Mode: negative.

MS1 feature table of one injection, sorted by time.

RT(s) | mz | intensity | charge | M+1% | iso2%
817 | 123.907 | 5.1e0 | - | - | -
817 | 926.220 | 3.0e0 | - | - | -
818 | 199.854 | 2.0e1 | - | - | -
818 | 183.855 | 8.1e0 | - | - | -
818 | 309.183 | 5.1e0 | - | - | -
819 | 311.170 | 1.6e1 | - | - | -
819 | 344.863 | 7.1e0 | - | - | -
819 | 653.550 | 4.0e0 | - | - | -
819 | 125.927 | 1.8e1 | - | - | -
819 | 202.925 | 3.0e0 | - | - | -
820 | 172.833 | 1.8e1 | - | - | -
820 | 114.934 | 1.5e1 | - | - | -
820 | 265.150 | 8.8e0 | - | - | -
820 | 123.900 | 7.1e0 | - | - | -
821 | 170.839 | 2.5e1 | - | - | -
821 | 197.814 | 1.5e1 | - | - | -
822 | 713.189 | 8.6e0 | - | - | -
822 | 176.856 | 5.2e0 | - | - | -
822 | 297.046 | 1.0e1 | - | - | -
822 | 815.510 | 7.1e0 | - | - | -
823 | 297.241 | 4.1e0 | - | - | -
823 | 118.896 | 5.1e0 | - | - | -
824 | 200.855 | 1.3e1 | - | - | -
826 | 137.010 | 2.8e1 | - | - | -
826 | 125.927 | 2.8e1 | - | - | -
826 | 168.837 | 1.4e1 | - | - | -
826 | 206.972 | 6.1e0 | - | - | -
826 | 157.930 | 4.1e0 | - | - | -
826 | 170.835 | 3.1e1 | - | - | -
826 | 161.867 | 9.2e0 | - | - | -
826 | 183.864 | 8.1e0 | - | - | -
827 | 353.201 | 2.1e1 | - | - | -
827 | 162.978 | 6.1e0 | - | - | -
827 | 127.928 | 3.2e0 | - | - | -
827 | 206.833 | 6.1e0 | - | - | -
827 | 205.847 | 3.0e0 | - | - | -
828 | 199.847 | 2.9e1 | - | - | -
828 | 125.931 | 2.2e1 | - | - | -
828 | 406.273 | 1.1e1 | - | - | -
828 | 127.873 | 8.4e0 | - | - | -
